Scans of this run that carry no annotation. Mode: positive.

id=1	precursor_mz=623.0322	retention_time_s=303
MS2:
331.9433,13%
393.9626,23%
413.9695,15%
415.9652,14%
455.9822,21%
475.9894,23%
477.9850,40%
540.0035,100%
558.0145,34%
623.0313,91%

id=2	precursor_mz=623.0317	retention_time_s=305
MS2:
331.9434,13%
393.9634,25%
413.9701,16%
415.9665,15%
455.9818,20%
475.9888,24%
477.9851,38%
540.0035,100%
558.0144,31%
623.0320,79%

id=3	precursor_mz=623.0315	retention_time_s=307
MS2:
331.9427,14%
393.9647,24%
413.9712,15%
415.9663,16%
455.9826,22%
475.9896,23%
477.9852,42%
540.0036,100%
558.0150,35%
623.0316,86%

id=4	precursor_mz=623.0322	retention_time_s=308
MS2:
331.9440,13%
393.9628,27%
413.9705,15%
415.9655,14%
455.9826,20%
475.9900,22%
477.9857,41%
540.0039,100%
558.0150,36%
623.0317,86%

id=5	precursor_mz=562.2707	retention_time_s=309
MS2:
129.0724,4%
130.9734,6%
148.9877,7%
164.1023,3%
166.9964,4%
244.0695,4%
283.2496,100%
284.2536,20%
324.0279,3%
489.2159,4%

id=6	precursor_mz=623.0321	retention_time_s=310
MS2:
331.9422,14%
393.9632,26%
413.9704,15%
415.9659,13%
455.9829,22%
475.9893,24%
477.9852,39%
540.0037,100%
558.0146,33%
623.0323,83%

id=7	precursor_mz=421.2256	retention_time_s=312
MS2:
98.9428,32%
130.9733,100%
146.9560,58%
148.9855,79%
166.9984,42%
211.1272,30%
221.0360,20%
321.1308,50%
393.9676,17%
421.2246,84%

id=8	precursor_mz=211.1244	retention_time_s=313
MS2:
70.0264,60%
86.0610,27%
98.0273,68%
114.0602,31%
138.0993,40%
153.0400,12%
154.0476,100%
155.1299,18%
183.1272,28%
211.1242,66%

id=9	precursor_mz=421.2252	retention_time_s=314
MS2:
112.9606,25%
130.9735,98%
146.9557,30%
148.9860,100%
166.9988,31%
221.0355,31%
321.1315,24%
393.9668,27%
419.1765,59%
421.2238,50%

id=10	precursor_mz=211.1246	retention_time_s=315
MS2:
70.0266,75%
86.0604,40%
98.0265,93%
114.0612,25%
138.1004,64%
153.0393,17%
154.0489,80%
155.1263,18%
183.1265,42%
211.1240,100%

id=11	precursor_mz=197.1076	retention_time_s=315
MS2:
70.0270,32%
98.0268,89%
100.0424,18%
124.0825,69%
141.1111,21%
153.0401,22%
154.0483,100%
155.0532,15%
169.1098,20%
197.1062,32%

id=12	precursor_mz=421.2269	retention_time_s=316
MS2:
98.9417,16%
112.9600,15%
130.9721,100%
148.9855,45%
166.9954,24%
211.1246,19%
321.1292,16%
329.9462,13%
331.9436,11%
362.2603,60%

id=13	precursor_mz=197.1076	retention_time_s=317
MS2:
70.0265,58%
98.0259,47%
100.0417,14%
124.0825,39%
141.1127,11%
153.0393,14%
154.0484,100%
155.0558,8%
169.1104,30%
197.1085,38%

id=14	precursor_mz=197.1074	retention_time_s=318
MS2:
70.0273,48%
72.0435,10%
98.0272,49%
124.0829,47%
126.0490,11%
141.1097,18%
153.0412,15%
154.0472,100%
169.1080,45%
197.1070,45%

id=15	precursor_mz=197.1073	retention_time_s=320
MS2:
70.0270,33%
72.0425,20%
98.0269,48%
100.0422,13%
124.0842,41%
141.1116,17%
153.0410,16%
154.0487,100%
169.1104,22%
197.1063,28%

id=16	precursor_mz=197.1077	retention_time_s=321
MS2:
70.0270,42%
72.0432,18%
98.0262,56%
100.0437,10%
124.0822,52%
141.1119,18%
153.0405,15%
154.0482,100%
169.1087,27%
197.1080,31%

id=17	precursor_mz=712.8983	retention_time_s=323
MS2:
86.0609,23%
129.0729,27%
201.1032,38%
203.0631,24%
231.0614,100%
247.0562,31%
258.0928,37%
302.1030,52%
399.1265,21%
417.1387,58%

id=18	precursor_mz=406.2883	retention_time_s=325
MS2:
91.0184,7%
119.0199,20%
123.0144,41%
130.9722,8%
136.0474,100%
137.0538,11%
147.0205,8%
165.0299,62%
166.0331,7%
182.0586,30%

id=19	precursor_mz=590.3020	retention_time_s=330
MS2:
135.0889,1%
164.1026,2%
244.0679,5%
311.2828,100%
312.2868,28%
313.2935,3%
430.3787,1%
510.3402,4%
511.3433,2%
547.2799,4%

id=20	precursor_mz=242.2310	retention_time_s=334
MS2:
88.0391,8%
116.0769,5%
120.0495,26%
154.0485,17%
242.2312,100%

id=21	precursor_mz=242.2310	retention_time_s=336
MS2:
88.0395,10%
102.0580,4%
103.0252,3%
120.0498,9%
154.0482,11%
242.2303,100%

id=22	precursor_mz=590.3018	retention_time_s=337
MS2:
120.0517,1%
244.0685,2%
311.2839,100%
312.2865,26%
313.2863,4%
372.1926,1%
510.3423,4%
511.3442,2%
547.2901,2%

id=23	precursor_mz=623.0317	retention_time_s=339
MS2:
331.9431,13%
393.9632,24%
413.9697,15%
415.9663,12%
455.9832,21%
475.9895,26%
477.9840,38%
540.0035,100%
558.0145,34%
623.0311,86%

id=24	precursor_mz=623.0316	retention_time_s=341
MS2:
331.9432,13%
393.9623,23%
413.9693,14%
415.9664,14%
455.9823,18%
475.9889,22%
477.9856,40%
540.0040,100%
558.0150,32%
623.0311,92%

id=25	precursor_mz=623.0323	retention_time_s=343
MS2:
331.9427,12%
393.9629,22%
413.9693,15%
415.9659,14%
455.9820,20%
475.9892,23%
477.9849,38%
540.0040,100%
558.0159,33%
623.0318,89%

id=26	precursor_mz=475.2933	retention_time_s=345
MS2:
147.0914,4%
251.0300,100%
252.0336,17%
269.0413,4%
307.0968,82%
308.1010,21%
325.1075,4%
363.1625,63%
364.1666,17%
419.2272,3%

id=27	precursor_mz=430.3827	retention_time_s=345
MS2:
144.0525,2%
146.0332,7%
159.0670,7%
170.0371,2%
188.0484,21%
189.0532,2%
311.2828,100%
312.2866,31%
313.2866,2%
430.3823,7%

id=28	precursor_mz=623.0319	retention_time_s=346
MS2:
331.9437,14%
393.9632,24%
413.9698,15%
415.9651,14%
455.9819,20%
475.9890,21%
477.9855,39%
540.0035,100%
558.0145,32%
623.0312,83%

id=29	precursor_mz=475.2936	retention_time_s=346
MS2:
251.0306,100%
252.0336,17%
269.0397,2%
307.0964,67%
308.1022,14%
309.0979,2%
363.1624,63%
364.1635,13%
365.1690,3%
419.2277,3%

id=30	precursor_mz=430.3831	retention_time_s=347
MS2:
132.0509,3%
144.0527,2%
146.0338,8%
159.0657,13%
188.0487,23%
189.0530,6%
311.2817,100%
312.2860,28%
313.2866,3%
430.3846,7%

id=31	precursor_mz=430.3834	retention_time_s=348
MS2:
95.0544,1%
146.0334,7%
147.0358,1%
159.0670,7%
188.0484,18%
189.0499,2%
311.2828,100%
312.2868,22%
313.2874,4%
430.3858,8%

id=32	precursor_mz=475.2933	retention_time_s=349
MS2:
147.0890,4%
174.9925,2%
251.0304,100%
252.0336,15%
269.0420,3%
307.0974,81%
308.1020,16%
363.1630,57%
364.1667,15%
419.2278,3%

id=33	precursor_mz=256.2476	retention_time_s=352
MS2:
67.0135,3%
83.0495,3%
88.0418,7%
102.0591,12%
116.0756,11%
130.0945,4%
144.1111,5%
197.1058,3%
256.2474,100%

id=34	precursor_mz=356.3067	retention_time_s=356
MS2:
71.0475,6%
81.0323,5%
85.0652,5%
86.0610,100%
95.0515,16%
132.0731,73%
209.0565,5%

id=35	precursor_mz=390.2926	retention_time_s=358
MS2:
103.0206,3%
107.0153,1%
120.0506,100%
121.0540,11%
131.0203,4%
149.0334,3%
166.0614,27%
167.0660,3%

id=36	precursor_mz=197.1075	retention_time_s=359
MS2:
70.0275,46%
72.0418,18%
98.0267,35%
100.0423,12%
124.0824,42%
141.1115,11%
153.0404,21%
154.0481,100%
169.1083,17%
197.1069,38%

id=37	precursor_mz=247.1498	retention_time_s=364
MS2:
70.0267,8%
83.0263,5%
98.0267,23%
107.0276,14%
120.0497,25%
124.0572,100%
148.0609,28%
154.0493,29%
165.0890,5%
172.0877,5%

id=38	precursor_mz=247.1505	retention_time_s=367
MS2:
70.0272,6%
98.0282,7%
107.0283,6%
120.0525,21%
124.0576,100%
125.0601,7%
148.0608,20%
154.0470,19%
165.0886,8%
217.1157,4%

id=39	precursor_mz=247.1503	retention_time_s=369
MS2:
70.0262,8%
83.0252,6%
103.0232,8%
107.0284,6%
120.0501,15%
124.0575,100%
125.0599,3%
148.0621,20%
154.0479,10%
165.0885,4%

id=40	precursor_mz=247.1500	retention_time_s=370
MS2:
70.0262,8%
98.0267,7%
107.0284,8%
120.0518,29%
121.0544,7%
124.0566,100%
125.0596,6%
148.0596,18%
154.0481,31%
165.0893,10%

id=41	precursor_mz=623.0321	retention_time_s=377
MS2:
331.9421,12%
393.9632,25%
413.9700,15%
415.9657,12%
455.9828,22%
475.9895,25%
477.9855,37%
540.0042,100%
558.0159,34%
623.0320,79%

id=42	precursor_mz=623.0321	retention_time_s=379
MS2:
331.9431,15%
393.9627,25%
413.9693,18%
415.9652,16%
455.9822,23%
475.9896,26%
477.9850,41%
540.0040,100%
558.0145,37%
623.0315,80%

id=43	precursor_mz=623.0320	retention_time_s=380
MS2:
331.9431,15%
393.9636,27%
413.9694,16%
415.9655,13%
455.9832,22%
475.9892,23%
477.9850,43%
540.0037,100%
558.0149,33%
623.0319,85%

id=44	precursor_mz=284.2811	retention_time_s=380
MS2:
88.0405,11%
97.0668,6%
102.0600,12%
116.0759,7%
121.0695,3%
200.1821,3%
284.2808,100%

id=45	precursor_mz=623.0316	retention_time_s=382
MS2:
331.9432,13%
393.9627,27%
413.9705,17%
415.9655,15%
455.9828,21%
475.9896,26%
477.9842,39%
540.0034,100%
558.0140,35%
623.0309,87%

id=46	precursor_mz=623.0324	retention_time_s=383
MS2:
331.9436,13%
393.9632,27%
413.9712,18%
415.9668,15%
455.9834,20%
475.9894,23%
477.9852,42%
540.0043,100%
558.0149,32%
623.0330,82%

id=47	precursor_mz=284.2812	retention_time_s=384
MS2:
88.0417,14%
102.0574,11%
158.1272,5%
214.1976,5%
284.2799,100%

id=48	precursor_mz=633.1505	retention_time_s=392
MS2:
223.0455,11%
225.0395,12%
284.9931,11%
285.9988,7%
299.0464,9%
300.0463,9%
355.0614,13%
356.0596,9%
357.0586,23%
633.1500,100%

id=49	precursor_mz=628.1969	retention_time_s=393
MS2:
223.0452,41%
225.0244,25%
266.9818,17%
281.0366,15%
284.9962,40%
299.0496,56%
355.0599,100%
356.0591,42%
357.0575,19%
359.0205,22%

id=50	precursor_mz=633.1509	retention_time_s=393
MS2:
223.0454,14%
225.0403,10%
284.9951,8%
299.0461,9%
300.0513,7%
301.0481,10%
355.0588,14%
356.0608,11%
357.0580,20%
633.1493,100%

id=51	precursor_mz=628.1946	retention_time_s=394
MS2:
223.0453,51%
225.0253,23%
284.9963,41%
299.0488,44%
300.0498,16%
355.0603,100%
356.0616,34%
357.0587,21%
359.0186,27%
371.0907,15%

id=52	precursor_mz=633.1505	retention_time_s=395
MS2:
223.0446,15%
225.0251,11%
284.9971,16%
300.0476,10%
301.0451,15%
355.0616,18%
356.0600,19%
357.0594,31%
358.0578,12%
633.1505,100%

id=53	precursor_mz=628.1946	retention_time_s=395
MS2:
223.0448,52%
225.0246,26%
284.9953,51%
299.0482,56%
300.0503,15%
355.0599,100%
356.0604,35%
357.0571,20%
359.0191,27%
371.0922,15%

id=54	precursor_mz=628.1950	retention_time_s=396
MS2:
223.0462,45%
225.0249,36%
281.0362,18%
284.9954,46%
299.0487,51%
300.0493,17%
355.0604,100%
356.0612,38%
357.0588,19%
359.0197,27%

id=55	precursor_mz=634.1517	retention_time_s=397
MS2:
225.0212,12%
281.0340,10%
285.9929,10%
286.9922,13%
301.0483,24%
356.0630,11%
357.0600,22%
358.0587,30%
360.0257,12%
634.1493,100%

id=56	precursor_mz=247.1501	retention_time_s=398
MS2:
70.0273,4%
98.0253,5%
107.0282,10%
120.0518,15%
124.0578,100%
125.0617,3%
148.0604,27%
154.0489,12%
165.0890,10%
172.0860,3%

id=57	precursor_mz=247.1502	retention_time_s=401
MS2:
98.0269,4%
103.0203,3%
107.0262,5%
120.0510,12%
124.0581,100%
125.0595,5%
148.0610,20%
154.0482,5%
165.0891,8%
189.0914,4%

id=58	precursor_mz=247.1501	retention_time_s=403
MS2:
98.0278,8%
107.0274,12%
120.0501,16%
124.0574,100%
125.0604,6%
148.0614,20%
149.0630,2%
153.0401,3%
154.0487,9%
165.0904,7%

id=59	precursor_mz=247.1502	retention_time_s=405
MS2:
83.0242,3%
98.0271,5%
107.0280,8%
120.0499,11%
124.0577,100%
125.0594,9%
148.0611,20%
154.0476,12%
165.0906,9%
189.0937,3%

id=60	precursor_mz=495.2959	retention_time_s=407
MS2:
363.1685,5%
493.2150,6%
495.2976,100%

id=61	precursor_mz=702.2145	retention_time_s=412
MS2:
223.0441,37%
225.0240,21%
281.0364,18%
284.9955,33%
299.0500,48%
355.0595,100%
356.0635,33%
357.0568,19%
359.0201,42%
360.0174,20%

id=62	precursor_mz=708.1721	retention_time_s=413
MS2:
223.0457,8%
286.9934,7%
299.0496,9%
301.0467,11%
356.0618,13%
357.0583,19%
358.0561,13%
361.0186,8%
362.0172,7%
708.1732,100%

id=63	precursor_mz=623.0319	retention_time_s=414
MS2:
331.9428,15%
393.9633,27%
413.9698,15%
415.9652,16%
455.9823,21%
475.9896,26%
477.9848,40%
540.0037,100%
558.0147,32%
623.0314,86%

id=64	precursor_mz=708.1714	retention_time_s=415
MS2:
223.0453,10%
225.0393,7%
299.0486,7%
301.0487,9%
355.0603,7%
356.0620,14%
357.0592,16%
358.0582,13%
360.0188,9%
708.1705,100%

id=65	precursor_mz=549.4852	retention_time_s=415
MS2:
83.0490,84%
95.0523,88%
211.1255,76%
229.1373,71%
239.2147,51%
282.2609,82%
296.2417,80%
431.2636,62%
547.4104,64%
549.4908,100%

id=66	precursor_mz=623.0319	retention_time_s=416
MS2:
331.9435,15%
393.9625,25%
413.9699,19%
415.9663,15%
455.9821,24%
475.9900,24%
477.9847,39%
540.0037,100%
558.0153,33%
623.0319,85%

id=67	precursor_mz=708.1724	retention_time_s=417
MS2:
223.0444,7%
299.0498,11%
300.0542,9%
301.0459,11%
356.0592,9%
357.0577,14%
358.0598,9%
360.0208,9%
361.0168,9%
708.1693,100%

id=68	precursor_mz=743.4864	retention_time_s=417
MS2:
194.9816,100%
195.9864,5%
549.4858,10%
550.4868,6%
551.4979,8%
552.5097,3%
571.4670,3%
575.4990,4%
622.0203,2%
743.4872,11%

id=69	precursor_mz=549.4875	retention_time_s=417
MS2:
81.0327,33%
95.0511,44%
123.0884,30%
229.1370,47%
282.2647,72%
296.2458,64%
299.2943,38%
493.9998,41%
509.3128,56%
549.4846,100%

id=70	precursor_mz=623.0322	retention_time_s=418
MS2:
331.9437,12%
393.9639,23%
413.9706,15%
415.9650,14%
455.9816,20%
475.9898,24%
477.9849,39%
540.0042,100%
558.0152,31%
623.0317,85%

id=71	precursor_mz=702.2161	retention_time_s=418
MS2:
194.9820,23%
223.0452,71%
284.9955,38%
299.0479,75%
300.0492,21%
355.0605,100%
356.0593,46%
357.0594,26%
359.0200,75%
429.0818,23%

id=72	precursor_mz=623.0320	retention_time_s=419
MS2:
331.9427,14%
393.9628,24%
413.9704,17%
415.9652,15%
455.9825,22%
475.9891,23%
477.9848,41%
540.0038,100%
558.0150,33%
623.0319,90%

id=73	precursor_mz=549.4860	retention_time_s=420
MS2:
81.0335,50%
83.0493,44%
95.0508,51%
162.8820,80%
282.2664,58%
298.3391,45%
299.2894,43%
494.0019,47%
547.2128,61%
549.4914,100%

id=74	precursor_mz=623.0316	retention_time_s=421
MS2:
331.9431,14%
393.9627,25%
413.9694,15%
415.9659,13%
455.9822,20%
475.9906,23%
477.9854,40%
540.0040,100%
558.0147,36%
623.0319,82%

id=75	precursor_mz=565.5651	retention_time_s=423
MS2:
281.2790,15%
282.2660,100%
283.2687,24%
284.2715,6%
299.2923,26%
309.3144,18%
310.2986,91%
311.3011,18%
327.3259,15%
328.3307,6%

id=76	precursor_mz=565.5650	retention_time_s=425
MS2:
281.2814,17%
282.2664,94%
283.2693,18%
299.2933,21%
300.2947,7%
309.3170,15%
310.2985,100%
311.3016,22%
327.3249,19%
328.3292,6%

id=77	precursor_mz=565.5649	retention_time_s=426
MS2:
281.2815,13%
282.2654,88%
283.2689,23%
299.2937,19%
300.2952,4%
309.3170,16%
310.2985,100%
311.3005,24%
327.3263,12%
328.3285,4%

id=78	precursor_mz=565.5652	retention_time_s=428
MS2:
281.2814,17%
282.2659,98%
283.2693,24%
299.2917,21%
309.3152,18%
310.2993,100%
311.3030,23%
327.3258,17%
328.3300,7%
565.5618,6%

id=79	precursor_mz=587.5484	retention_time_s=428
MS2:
437.1871,2%
475.9945,3%
558.0163,10%
585.4324,2%
587.5470,100%

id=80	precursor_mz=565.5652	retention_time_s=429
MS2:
281.2821,17%
282.2651,100%
283.2683,23%
299.2931,19%
309.3144,15%
310.2989,90%
311.3008,23%
327.3265,18%
328.3306,5%
565.5647,6%

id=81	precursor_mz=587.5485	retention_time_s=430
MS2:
255.2194,2%
455.9767,1%
558.0153,9%
585.4426,1%
586.0397,2%
587.5481,100%

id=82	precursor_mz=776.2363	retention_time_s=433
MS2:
223.0445,28%
284.9958,27%
299.0482,53%
355.0606,100%
356.0605,39%
357.0591,19%
359.0182,41%
360.0196,19%
371.0919,33%
429.0827,24%

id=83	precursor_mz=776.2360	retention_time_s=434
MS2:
223.0450,28%
284.9955,29%
299.0488,45%
300.0491,16%
355.0606,100%
356.0607,33%
357.0587,21%
359.0191,39%
371.0922,26%
429.0824,20%

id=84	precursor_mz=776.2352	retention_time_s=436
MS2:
223.0440,33%
281.0367,15%
284.9960,30%
299.0495,51%
355.0603,100%
356.0612,37%
357.0595,23%
359.0199,45%
371.0922,25%
429.0825,21%

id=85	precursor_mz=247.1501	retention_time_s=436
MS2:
83.0253,4%
107.0295,7%
120.0520,10%
124.0573,100%
125.0609,6%
148.0597,20%
149.0626,2%
154.0489,10%
165.0885,5%
189.0966,2%

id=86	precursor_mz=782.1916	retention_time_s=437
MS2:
223.0466,16%
284.9955,16%
299.0483,21%
355.0593,29%
356.0608,23%
357.0589,52%
358.0581,23%
359.0183,15%
361.0174,19%
782.1913,100%

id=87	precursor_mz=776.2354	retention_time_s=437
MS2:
223.0450,31%
284.9958,25%
299.0492,48%
300.0511,14%
355.0602,100%
356.0612,38%
357.0578,20%
359.0197,43%
371.0924,29%
429.0817,24%

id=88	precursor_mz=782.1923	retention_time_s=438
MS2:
122.0664,23%
299.0497,24%
300.0494,23%
301.0491,20%
355.0605,29%
356.0611,39%
357.0581,48%
361.0177,34%
551.3298,22%
782.1941,100%

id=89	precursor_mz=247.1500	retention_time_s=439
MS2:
83.0261,4%
98.0254,5%
107.0273,7%
120.0507,12%
124.0573,100%
125.0606,3%
148.0598,26%
154.0480,13%
165.0882,8%
189.0899,3%

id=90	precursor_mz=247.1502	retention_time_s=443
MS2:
83.0233,2%
107.0274,8%
120.0509,10%
124.0569,100%
125.0606,10%
148.0608,15%
149.0647,3%
154.0468,7%
165.0898,8%
189.0907,4%

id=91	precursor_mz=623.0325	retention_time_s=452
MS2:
331.9425,15%
393.9625,24%
413.9706,16%
415.9662,16%
455.9823,21%
475.9908,24%
477.9859,42%
540.0038,100%
558.0150,35%
623.0318,81%

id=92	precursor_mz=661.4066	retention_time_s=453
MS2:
130.0208,8%
160.0169,11%
161.9965,14%
194.9818,100%
467.4058,16%
468.4168,5%
495.2639,15%
495.4292,5%
551.3311,11%
661.3981,5%

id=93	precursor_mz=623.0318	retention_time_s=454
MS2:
331.9435,15%
393.9624,25%
413.9709,17%
415.9662,17%
455.9824,22%
475.9898,24%
477.9847,40%
540.0037,100%
558.0151,33%
623.0308,86%

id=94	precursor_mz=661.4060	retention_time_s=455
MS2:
130.0207,9%
160.0189,13%
161.9976,17%
194.9818,100%
439.2010,7%
467.4072,21%
468.4107,9%
495.2690,11%
496.2642,7%
661.4015,10%

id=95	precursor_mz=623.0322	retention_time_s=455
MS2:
331.9427,15%
393.9629,26%
413.9705,16%
415.9659,14%
455.9823,23%
475.9899,24%
477.9851,37%
540.0042,100%
558.0153,34%
623.0313,81%

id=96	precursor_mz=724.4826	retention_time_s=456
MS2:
152.0057,21%
353.2006,6%
549.4907,9%
551.5023,8%
595.4362,100%
596.4409,42%
597.4425,12%
685.4396,13%
686.4283,5%
724.4808,15%

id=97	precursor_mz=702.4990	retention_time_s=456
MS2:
88.0048,15%
112.0085,8%
130.0211,100%
131.0243,7%
194.9815,9%
254.0534,23%
299.2468,14%
331.2181,12%
523.4687,18%
699.4302,7%

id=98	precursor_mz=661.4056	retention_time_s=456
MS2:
130.0224,8%
160.0174,12%
161.9970,28%
163.9821,8%
194.9816,100%
467.4052,25%
468.4049,9%
495.2578,12%
551.3254,8%
661.4059,14%

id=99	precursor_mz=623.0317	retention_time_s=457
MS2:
331.9437,13%
393.9637,25%
413.9712,17%
415.9653,13%
455.9832,21%
475.9893,25%
477.9847,39%
540.0034,100%
558.0140,33%
623.0314,89%

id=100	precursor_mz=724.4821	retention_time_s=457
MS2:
152.0061,24%
194.9814,3%
353.2001,5%
545.4518,6%
549.4896,4%
595.4360,100%
596.4387,39%
597.4404,12%
685.4322,6%
724.4860,13%

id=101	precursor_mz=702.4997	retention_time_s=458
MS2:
88.0039,9%
112.0084,8%
130.0210,100%
131.0237,7%
194.9818,6%
254.0532,20%
299.2440,16%
331.2189,14%
523.4724,10%
524.4764,7%

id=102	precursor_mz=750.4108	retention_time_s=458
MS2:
173.9908,18%
579.4566,5%
580.4644,3%
709.3832,100%
710.3864,52%
711.3830,53%
712.3874,27%
713.3866,4%
747.4767,4%
750.4069,3%

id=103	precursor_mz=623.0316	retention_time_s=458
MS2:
331.9438,14%
393.9632,27%
413.9686,18%
415.9650,15%
455.9838,20%
475.9883,23%
477.9853,39%
540.0035,100%
558.0157,33%
623.0312,89%

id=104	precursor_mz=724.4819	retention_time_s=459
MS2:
152.0069,23%
194.9829,10%
549.4847,10%
551.5002,11%
595.4354,100%
596.4382,48%
597.4337,10%
685.4375,19%
686.4385,9%
724.4803,13%

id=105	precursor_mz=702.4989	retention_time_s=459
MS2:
88.0036,10%
112.0087,15%
130.0214,100%
131.0255,8%
194.9805,21%
223.0459,9%
254.0549,12%
299.2472,11%
355.0627,13%
478.2747,8%

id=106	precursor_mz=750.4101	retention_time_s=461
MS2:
124.0561,2%
173.9898,4%
194.9817,2%
579.4571,5%
693.3577,3%
709.3818,100%
710.3837,45%
711.3813,55%
712.3842,23%
713.3853,5%

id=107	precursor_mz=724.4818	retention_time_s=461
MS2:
152.0059,27%
353.2015,10%
551.3304,5%
595.4351,100%
596.4402,41%
597.4377,14%
648.5530,10%
685.4412,15%
686.4404,7%
724.4804,14%

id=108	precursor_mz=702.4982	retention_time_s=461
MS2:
88.0045,14%
112.0067,8%
130.0213,100%
194.9818,14%
254.0531,29%
299.2458,16%
331.2205,14%
355.0589,9%
478.2753,10%
523.4733,7%

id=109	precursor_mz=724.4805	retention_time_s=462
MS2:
152.0064,20%
353.2009,9%
551.4978,6%
595.4349,100%
596.4390,37%
597.4408,11%
648.5527,19%
649.5590,6%
685.4335,17%
724.4828,12%

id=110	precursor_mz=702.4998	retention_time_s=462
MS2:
88.0028,16%
130.0217,100%
194.9829,22%
223.0454,8%
254.0546,29%
283.2494,11%
299.2451,12%
331.2205,17%
355.0621,12%
523.4708,14%

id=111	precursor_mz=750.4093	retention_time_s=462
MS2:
124.0573,2%
173.9901,2%
194.9792,2%
579.4589,2%
693.3556,2%
709.3828,100%
710.3845,52%
711.3818,53%
712.3845,21%
713.3897,4%

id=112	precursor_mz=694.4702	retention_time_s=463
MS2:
161.9974,5%
183.9812,64%
185.9784,3%
224.0167,3%
311.2825,10%
466.2521,4%
550.5118,3%
551.5023,3%
606.4459,3%
694.4680,100%

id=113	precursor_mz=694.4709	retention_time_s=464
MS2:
161.9969,4%
183.9817,59%
184.9835,3%
185.9774,3%
190.8824,2%
224.0171,2%
311.2836,7%
452.2407,6%
466.2534,4%
694.4706,100%

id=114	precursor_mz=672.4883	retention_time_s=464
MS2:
115.9843,5%
130.0210,39%
160.0175,64%
161.0198,6%
161.9974,100%
162.9975,9%
163.9943,8%
202.0323,34%
283.2492,5%
312.2880,4%

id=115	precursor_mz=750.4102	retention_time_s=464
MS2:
124.0575,4%
194.9856,2%
653.3250,2%
693.3489,2%
709.3820,100%
710.3843,50%
711.3803,56%
712.3861,18%
713.3884,5%
750.4022,2%

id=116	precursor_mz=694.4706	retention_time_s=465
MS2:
161.9966,3%
183.9816,71%
184.9838,3%
185.9790,4%
224.0170,4%
311.2806,3%
452.2370,3%
466.2539,3%
652.4596,3%
694.4698,100%

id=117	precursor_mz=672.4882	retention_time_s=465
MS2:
114.0066,6%
115.9855,4%
130.0211,37%
156.0215,4%
160.0178,60%
161.0194,5%
161.9973,100%
162.9992,6%
202.0326,28%
629.3716,5%

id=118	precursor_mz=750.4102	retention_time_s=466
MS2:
105.0389,1%
124.0582,3%
195.1165,1%
693.3494,2%
709.3828,100%
710.3880,49%
711.3831,52%
712.3881,19%
713.3881,3%
750.4099,2%

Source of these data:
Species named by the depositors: Skin microbe isolates
Instrument: impact HD
Extract: SPE HLB, 100% MeOH elution
Material: culture extract of skin isolate
Setting: human skin isolate
Medium: TSB
Title: Human Skin Microbiome Isolates
